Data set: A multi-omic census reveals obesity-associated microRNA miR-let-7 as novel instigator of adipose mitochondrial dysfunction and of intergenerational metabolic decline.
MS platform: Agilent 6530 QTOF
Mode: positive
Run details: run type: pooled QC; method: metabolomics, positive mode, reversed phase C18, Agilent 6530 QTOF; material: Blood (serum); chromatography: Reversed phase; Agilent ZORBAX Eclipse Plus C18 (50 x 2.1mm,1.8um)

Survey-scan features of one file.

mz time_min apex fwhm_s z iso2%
1039.627 7.15 7.7e2 4 - -
149.123 7.15 6.7e2 5 - -
447.347 7.16 1.9e3 7 - -
1038.636 7.16 9.5e2 4 1 -
104.038 7.16 7.7e2 8 - -
294.940 7.16 7.4e2 5 - -
147.983 7.16 1.8e3 62 - -
572.434 7.16 1.2e3 3 - -
276.170 7.16 9.5e2 8 - -
925.529 7.16 7.7e2 4 1 -
418.301 7.16 7.4e2 3 - -
734.560 7.16 6.8e2 13 - -
528.406 7.19 1.3e3 2 - -
309.129 7.19 8.5e2 3 - -
434.331 7.19 2.4e3 5 - -
360.336 7.19 9.3e2 7 - -
509.288 7.19 9.1e2 15 - -
532.378 7.19 8.1e2 8 - -
258.244 7.20 2.2e3 7 - -
484.382 7.20 2.1e3 4 - -
445.315 7.20 1.8e3 1 - -
327.193 7.20 1.3e3 3 - -
488.356 7.20 1.2e3 1 - -
118.086 7.20 1.2e3 22 - -
104.959 7.20 7.7e2 8 - -
405.273 7.20 1.3e3 5 - -
335.277 7.20 1.3e3 8 - -
274.272 7.20 8.4e2 12 - -
551.369 7.20 6.9e2 6 - -
257.303 7.21 1.6e3 38 - -
501.163 7.21 1.4e3 11 - -
229.270 7.21 1.0e3 7 - -
413.269 7.21 6.5e2 7 - -
998.710 7.21 6.2e2 5 - -
145.078 7.23 3.0e3 15 - -
186.981 7.23 2.1e3 12 - -
99.969 7.23 1.2e3 30 - -
136.055 7.23 1.1e3 11 - -
298.346 7.23 9.6e2 17 - -
309.133 7.23 9.3e2 14 - -
362.336 7.23 9.0e2 7 - -
106.955 7.23 6.4e2 13 - -
344.278 7.23 5.8e2 8 - -
100.156 7.27 2.9e3 57 - -
227.126 7.27 2.9e3 21 - -
410.348 7.27 1.8e3 9 - -
143.959 7.27 1.6e3 35 - -
150.027 7.27 1.3e3 35 - -
760.569 7.27 9.0e2 13 - -
147.116 7.27 7.6e2 6 - -
447.345 7.29 2.3e3 28 - -
327.247 7.29 1.6e3 8 - -
205.086 7.29 1.2e3 6 - -
415.297 7.29 1.1e3 9 - -
140.994 7.29 8.0e2 24 - -
102.210 7.29 7.8e2 23 - -
322.294 7.29 7.5e2 6 - -
131.164 7.29 7.4e2 9 - -
215.129 7.29 6.0e2 8 - -
371.279 7.30 1.9e3 4 - -
917.399 7.30 1.7e3 6 - -
273.168 7.30 1.2e3 14 - -
341.355 7.30 8.4e2 9 - -
118.122 7.30 8.1e2 8 - -
288.181 7.30 7.5e2 8 - -
370.248 7.30 5.9e2 6 - -
341.282 7.31 1.1e3 12 - -
486.203 7.31 7.1e2 12 - -
171.068 7.31 7.1e2 23 - -
468.399 7.31 6.6e2 8 - -
969.735 7.31 6.5e2 12 - -
557.359 7.31 6.2e2 4 - -
391.283 7.33 1.4e3 18 - -
983.575 7.33 9.8e2 5 - -
612.333 7.33 8.8e2 6 - -
242.925 7.33 7.4e2 15 - -
456.317 7.33 6.1e2 10 - -
978.606 7.33 1.4e3 5 1 41
481.240 7.33 1.1e3 4 - -
560.357 7.33 7.1e2 14 - -
343.374 7.33 6.9e2 6 - -
562.331 7.34 6.7e2 8 - -
102.085 7.34 6.7e2 2 - -
147.075 7.34 1.2e3 2 - -
918.399 7.34 8.8e2 11 1 -
294.939 7.34 7.2e2 4 - -
896.466 7.35 2.0e3 10 1 -
200.238 7.35 7.2e2 26 - -
983.554 7.35 6.7e2 3 - -
500.375 7.35 5.8e2 5 - -
407.210 7.36 1.2e3 6 - -
239.150 7.36 9.1e2 13 - -
147.110 7.36 7.6e2 8 - -
238.180 7.36 7.4e2 4 - -
104.035 7.36 7.1e2 4 - -
118.119 7.36 6.9e2 3 - -
904.543 7.36 6.7e2 3 - -
395.246 7.36 6.9e2 4 - -
376.241 7.36 5.9e2 3 - -
747.530 7.36 5.9e2 4 - -
441.517 7.37 1.3e3 2 - -
135.003 7.37 1.1e3 39 - -
279.227 7.37 7.1e2 5 - -
326.522 7.37 9.5e2 2 - -
229.272 7.37 8.7e2 3 - -
335.213 7.37 7.1e2 12 - -
410.342 7.37 6.9e2 3 - -
322.293 7.37 6.0e2 3 - -
663.443 7.37 5.8e2 6 - -
270.242 7.38 1.7e3 2 1 -
391.287 7.38 1.4e3 1 - -
384.275 7.38 1.4e3 2 - -
861.610 7.38 1.3e3 29 - -
329.193 7.38 9.0e2 7 - -
340.271 7.38 7.6e2 4 - -
362.335 7.38 6.8e2 3 - -
270.313 7.38 6.6e2 6 - -
357.278 7.38 1.2e3 7 - -
389.238 7.38 1.1e3 3 - -
428.300 7.38 1.0e3 2 - -
270.307 7.38 8.0e2 3 - -
328.381 7.38 7.5e2 14 - -
524.359 7.38 6.8e2 2 - -
132.100 7.38 6.3e2 2 - -
379.263 7.39 1.6e3 16 - -
898.608 7.39 1.5e3 4 1 -
727.464 7.39 8.3e2 3 - -
102.208 7.39 7.6e2 5 - -
274.275 7.39 7.6e2 6 - -
903.565 7.39 7.4e2 2 - -
417.299 7.39 2.3e3 65 - -
341.285 7.39 1.7e3 5 - -
167.034 7.39 9.5e2 35 - -
904.557 7.39 7.4e2 4 - -
580.392 7.39 6.6e2 3 - -
294.179 7.40 1.8e3 16 - -
339.272 7.40 1.4e3 20 - -
448.348 7.40 1.1e3 9 - -
327.250 7.40 1.1e3 2 - -
343.376 7.40 7.4e2 10 - -
434.333 7.41 2.9e3 29 - -
422.325 7.41 2.9e3 40 - -
276.170 7.41 1.6e3 4 - -
229.269 7.41 8.9e2 2 - -
328.386 7.41 8.0e2 7 - -
612.324 7.41 7.0e2 4 - -
876.514 7.41 6.8e2 5 - -
566.885 7.41 6.4e2 26 - -
108.076 7.41 6.3e2 3 - -
469.316 7.41 6.3e2 7 - -
418.296 7.41 1.0e3 1 - -
274.271 7.41 9.2e2 5 - -
332.207 7.41 9.1e2 10 - -
200.235 7.41 8.0e2 5 - -
903.553 7.41 5.9e2 4 - -
263.077 7.42 2.4e3 70 - -
64.081 7.42 1.8e3 109 - -
501.162 7.42 1.4e3 8 - -
304.300 7.42 1.3e3 25 - -
136.054 7.42 1.1e3 9 - -
509.284 7.42 9.2e2 6 - -
215.125 7.42 7.5e2 4 - -
786.475 7.42 6.6e2 5 - -
694.136 7.42 6.3e2 3 - -
582.867 7.42 5.9e2 5 - -
159.025 7.42 1.2e3 30 - -
459.282 7.42 8.9e2 8 - -
468.406 7.42 8.5e2 10 - -
80.951 7.42 6.7e2 3 - -
443.304 7.43 2.8e3 23 1 -
337.164 7.43 7.1e2 7 - -
604.411 7.43 6.2e2 2 - -
485.193 7.43 2.0e3 36 1 -
831.486 7.43 1.9e3 5 1 -
261.130 7.43 1.8e3 2 - -
391.285 7.43 1.6e3 7 - -
178.124 7.43 1.0e3 6 - -
438.347 7.43 8.9e2 2 - -
487.320 7.43 8.1e2 4 - -
482.371 7.43 7.0e2 3 - -
171.073 7.43 6.1e2 4 - -
458.280 7.44 1.9e3 15 - -
331.209 7.44 1.2e3 6 - -
482.382 7.44 6.8e2 5 - -
430.914 7.44 1.2e3 17 - -
124.087 7.44 1.2e3 41 - -
478.298 7.44 1.1e3 4 - -
434.198 7.44 1.0e3 24 - -
787.458 7.45 2.8e3 4 1 -
483.247 7.45 1.5e3 4 - -
560.376 7.45 1.0e3 4 - -
173.079 7.45 7.7e2 8 - -
242.924 7.45 7.3e2 5 - -
410.345 7.45 6.7e2 4 - -
498.376 7.45 6.3e2 8 - -
478.292 7.45 1.0e3 4 - -
149.122 7.45 7.7e2 15 - -
743.435 7.48 2.3e3 4 1 -
294.177 7.48 1.6e3 7 - -
100.185 7.48 1.3e3 7 - -
